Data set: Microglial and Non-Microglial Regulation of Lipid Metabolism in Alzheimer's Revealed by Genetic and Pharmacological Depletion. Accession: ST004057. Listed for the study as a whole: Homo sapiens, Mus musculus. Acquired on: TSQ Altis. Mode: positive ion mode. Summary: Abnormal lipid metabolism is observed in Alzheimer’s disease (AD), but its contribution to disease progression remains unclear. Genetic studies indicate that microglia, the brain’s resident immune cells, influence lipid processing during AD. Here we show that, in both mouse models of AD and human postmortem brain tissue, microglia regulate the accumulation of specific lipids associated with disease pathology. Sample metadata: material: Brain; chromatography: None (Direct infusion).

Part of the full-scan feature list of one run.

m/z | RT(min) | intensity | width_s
847.8 | 0.71 | 1.4e5 | 4
885.2 | 0.71 | 1.3e5 | 5
665.9 | 0.71 | 1.2e5 | 3
991.3 | 0.71 | 9.6e4 | 5
512.9 | 0.72 | 2.5e5 | 8
836.5 | 0.72 | 2.1e5 | 16
548.9 | 0.72 | 2.0e5 | 3
580.7 | 0.72 | 1.9e5 | 6
636.8 | 0.72 | 1.9e5 | 5
556.2 | 0.72 | 1.8e5 | 12
698.6 | 0.72 | 1.6e5 | 12
578.3 | 0.72 | 1.5e5 | 9
570.4 | 0.72 | 1.4e5 | 9
985.3 | 0.72 | 1.2e5 | 6
994.6 | 0.72 | 1.2e5 | 6
579.8 | 0.73 | 2.0e5 | 8
576.1 | 0.73 | 1.8e5 | 3
659.7 | 0.73 | 1.6e5 | 7
665.3 | 0.73 | 1.5e5 | 24
962.2 | 0.73 | 1.4e5 | 10
655.9 | 0.73 | 1.3e5 | 5
974.7 | 0.73 | 1.3e5 | 13
894.9 | 0.73 | 1.1e5 | 4
960.0 | 0.73 | 1.1e5 | 8
928.7 | 0.74 | 2.0e5 | 16
874.7 | 0.74 | 1.9e5 | 11
637.7 | 0.74 | 1.9e5 | 7
541.0 | 0.74 | 1.8e5 | 6
712.8 | 0.74 | 1.7e5 | 5
787.8 | 0.74 | 1.5e5 | 5
879.6 | 0.74 | 1.5e5 | 6
900.2 | 0.74 | 1.2e5 | 4
953.6 | 0.74 | 9.9e4 | 6
915.5 | 0.74 | 2.8e5 | 2
578.9 | 0.74 | 1.7e5 | 5
629.6 | 0.74 | 1.6e5 | 5
703.0 | 0.74 | 1.5e5 | 6
880.6 | 0.74 | 1.4e5 | 7
956.5 | 0.74 | 1.3e5 | 7
965.5 | 0.74 | 1.1e5 | 19
866.8 | 0.74 | 1.1e5 | 9
686.5 | 0.74 | 8.7e4 | 4
906.6 | 0.75 | 2.1e5 | 4
733.5 | 0.75 | 1.7e5 | 13
901.9 | 0.75 | 1.7e5 | 11
860.9 | 0.75 | 1.7e5 | 13
981.9 | 0.75 | 1.7e5 | 4
544.5 | 0.75 | 1.6e5 | 3
600.3 | 0.75 | 1.6e5 | 11
584.7 | 0.75 | 1.6e5 | 12
936.7 | 0.75 | 1.5e5 | 7
719.2 | 0.75 | 1.5e5 | 9
714.8 | 0.75 | 1.5e5 | 8
610.3 | 0.75 | 1.4e5 | 9
934.9 | 0.75 | 1.1e5 | 4
913.5 | 0.75 | 9.9e4 | 6
903.4 | 0.76 | 2.6e5 | 7
962.5 | 0.76 | 2.4e5 | 4
621.0 | 0.76 | 2.1e5 | 11
510.8 | 0.76 | 1.8e5 | 15
551.8 | 0.76 | 1.8e5 | 4
857.3 | 0.76 | 1.6e5 | 16
804.0 | 0.76 | 1.5e5 | 5
932.4 | 0.76 | 1.4e5 | 4
543.7 | 0.76 | 1.2e5 | 11
786.1 | 0.76 | 1.1e5 | 3
971.8 | 0.76 | 1.1e5 | 4
964.0 | 0.76 | 9.3e4 | 4
894.5 | 0.77 | 2.7e5 | 5
614.4 | 0.77 | 2.5e5 | 6
893.2 | 0.77 | 2.3e5 | 8
728.4 | 0.77 | 1.9e5 | 6
648.6 | 0.77 | 1.7e5 | 4
632.7 | 0.77 | 1.6e5 | 12
502.0 | 0.77 | 1.6e5 | 8
546.1 | 0.77 | 1.5e5 | 6
660.2 | 0.77 | 1.4e5 | 8
659.4 | 0.77 | 1.3e5 | 4
989.2 | 0.77 | 7.9e4 | 9
730.7 | 0.78 | 2.6e5 | 9
746.5 | 0.78 | 2.5e5 | 11
979.0 | 0.78 | 2.4e5 | 4
656.2 | 0.78 | 2.2e5 | 5
530.6 | 0.78 | 1.7e5 | 3
897.0 | 0.78 | 1.7e5 | 6
888.2 | 0.78 | 1.4e5 | 9
658.6 | 0.78 | 1.4e5 | 8
953.1 | 0.78 | 1.3e5 | 7
977.6 | 0.78 | 1.2e5 | 15
645.7 | 0.78 | 1.1e5 | 3
781.9 | 0.79 | 2.2e5 | 5
709.2 | 0.79 | 1.9e5 | 10
676.3 | 0.79 | 1.9e5 | 16
603.0 | 0.79 | 1.5e5 | 6
655.6 | 0.79 | 1.5e5 | 4
743.6 | 0.79 | 1.4e5 | 5
726.0 | 0.79 | 1.3e5 | 8
857.7 | 0.79 | 1.2e5 | 7
943.2 | 0.79 | 1.2e5 | 11
921.2 | 0.79 | 1.2e5 | 12
